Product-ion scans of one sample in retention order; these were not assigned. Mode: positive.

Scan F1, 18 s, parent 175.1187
BEGIN PEAKS
[89.0206, 7]
[98.0524, 5]
[114.8930, 7]
[116.0675, 10]
[121.0305, 8]
[128.0192, 17]
[129.0216, 10]
[129.1028, 16]
[130.0939, 9]
[131.0748, 5]
[133.9241, 7]
[147.1157, 9]
[159.0771, 24]
[169.9578, 10]
[173.0790, 9]
[175.1162, 100]
END PEAKS

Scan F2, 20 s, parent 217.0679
BEGIN PEAKS
[85.0277, 2]
[86.0922, 2]
[98.9200, 1]
[100.9895, 1]
[128.9872, 5]
[129.0858, 2]
[138.0487, 2]
[152.0325, 2]
[157.0973, 1]
[166.0078, 1]
[170.2133, 2]
[172.0396, 1]
[174.9708, 2]
[183.0174, 2]
[186.0772, 1]
[193.0009, 3]
[193.1833, 1]
[194.0022, 2]
[210.9911, 2]
[217.0674, 100]
END PEAKS

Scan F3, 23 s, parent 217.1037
BEGIN PEAKS
[85.0242, 3]
[102.9708, 4]
[112.0258, 5]
[125.0967, 3]
[131.9696, 3]
[146.9971, 6]
[147.9877, 2]
[160.0381, 2]
[165.0049, 4]
[166.0120, 3]
[174.9563, 5]
[174.9885, 2]
[177.0238, 3]
[183.0117, 3]
[191.0249, 3]
[193.0007, 19]
[194.9735, 3]
[198.0024, 4]
[209.0298, 3]
[211.0110, 4]
[215.2721, 3]
[217.1031, 100]
END PEAKS

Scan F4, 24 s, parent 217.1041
BEGIN PEAKS
[84.9599, 6]
[125.9876, 3]
[143.9992, 2]
[151.9367, 4]
[165.0079, 8]
[169.0377, 4]
[173.0769, 3]
[177.0217, 3]
[183.0173, 5]
[190.9647, 2]
[192.0685, 4]
[192.9693, 3]
[192.9989, 12]
[194.9644, 2]
[211.0145, 13]
[217.1036, 100]
END PEAKS

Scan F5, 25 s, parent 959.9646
BEGIN PEAKS
[145.0243, 7]
[425.1749, 9]
[438.9742, 6]
[478.7070, 9]
[484.8123, 6]
[512.9373, 8]
[514.7244, 6]
[540.9145, 6]
[596.7818, 7]
[599.9457, 10]
[600.8896, 8]
[651.0738, 8]
[666.9845, 6]
[695.9518, 8]
[714.5033, 7]
[776.2980, 6]
[789.9980, 9]
[840.6521, 7]
[921.9276, 7]
[922.0142, 21]
[957.9849, 26]
[959.9598, 100]
END PEAKS

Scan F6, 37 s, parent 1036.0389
BEGIN PEAKS
[115.0364, 25]
[116.0708, 6]
[462.2613, 5]
[511.1426, 8]
[511.8550, 6]
[512.7320, 4]
[526.4938, 8]
[527.0109, 8]
[527.5063, 6]
[528.5097, 4]
[530.9829, 4]
[572.5385, 12]
[625.6904, 4]
[670.4829, 7]
[696.8419, 6]
[804.1730, 5]
[841.8370, 5]
[921.9189, 7]
[943.8682, 5]
[943.9865, 100]
[944.9931, 20]
[985.0347, 4]
END PEAKS

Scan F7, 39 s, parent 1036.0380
BEGIN PEAKS
[115.0363, 50]
[351.1143, 6]
[354.8286, 7]
[435.9370, 7]
[476.8777, 7]
[526.5032, 22]
[528.0178, 7]
[531.7510, 8]
[573.0227, 7]
[577.5195, 8]
[818.7149, 8]
[854.5288, 6]
[883.4380, 11]
[884.0247, 8]
[912.1843, 7]
[921.9996, 11]
[936.9755, 6]
[943.8304, 7]
[943.9948, 100]
[945.0116, 30]
[945.9694, 7]
[1021.2229, 7]
END PEAKS

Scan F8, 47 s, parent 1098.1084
BEGIN PEAKS
[117.0569, 2]
[152.0322, 3]
[160.0759, 100]
[161.0800, 15]
[177.1023, 93]
[178.1059, 4]
[224.9967, 4]
[320.9223, 3]
[456.8364, 3]
[496.8063, 3]
[533.7772, 3]
[588.5594, 5]
[601.6757, 2]
[789.6651, 3]
[826.1445, 3]
[844.6186, 3]
[858.6423, 3]
[868.8914, 2]
[922.0046, 4]
[944.0055, 3]
[1005.9977, 6]
[1030.4730, 2]
END PEAKS

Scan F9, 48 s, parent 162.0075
BEGIN PEAKS
[80.0065, 55]
[84.9589, 62]
[90.9540, 81]
[97.0057, 36]
[97.9938, 77]
[116.9724, 57]
[120.9797, 49]
[125.0047, 45]
[132.9699, 100]
[143.9646, 85]
[143.9975, 23]
[144.9452, 55]
[152.9973, 49]
END PEAKS

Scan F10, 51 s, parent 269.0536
BEGIN PEAKS
[112.9943, 8]
[123.0028, 11]
[131.0005, 8]
[136.0605, 100]
[136.9021, 7]
[137.0465, 47]
[138.1271, 6]
[149.0031, 4]
[167.0184, 7]
[177.0040, 6]
[194.9813, 10]
[195.0173, 58]
[213.9557, 10]
[219.0546, 11]
[228.9375, 7]
[228.9936, 4]
[229.0941, 7]
[241.9968, 6]
[245.0345, 6]
[253.9377, 7]
[269.0569, 6]
END PEAKS

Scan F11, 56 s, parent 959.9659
BEGIN PEAKS
[191.9668, 8]
[249.9280, 11]
[323.0559, 12]
[365.1213, 9]
[404.8805, 12]
[418.8711, 8]
[538.7850, 11]
[571.2748, 9]
[574.6937, 10]
[586.6942, 11]
[600.4631, 12]
[655.2960, 8]
[691.9619, 16]
[714.9795, 15]
[731.9265, 12]
[743.3312, 16]
[764.7365, 15]
[773.7340, 10]
[794.8245, 13]
[863.8860, 10]
[957.9835, 35]
[959.9726, 100]
END PEAKS

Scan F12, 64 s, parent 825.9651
BEGIN PEAKS
[125.0301, 5]
[270.9446, 6]
[273.9854, 9]
[335.9075, 5]
[355.8936, 5]
[449.9110, 4]
[495.9182, 6]
[543.9704, 4]
[564.6963, 4]
[572.9581, 5]
[574.4412, 5]
[581.9025, 5]
[586.8956, 4]
[599.9346, 6]
[621.3330, 8]
[637.9072, 6]
[693.9515, 12]
[700.8083, 5]
[745.4351, 6]
[795.5033, 5]
[822.0225, 5]
[825.9611, 100]
END PEAKS

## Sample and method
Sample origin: Mus musculus
MS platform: maXis
Project: CalTech murine model autism study
